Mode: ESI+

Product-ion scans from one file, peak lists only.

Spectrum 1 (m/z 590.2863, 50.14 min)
mz	Rel. Int.
546.2529	861
547.2409	281
590.2863	999
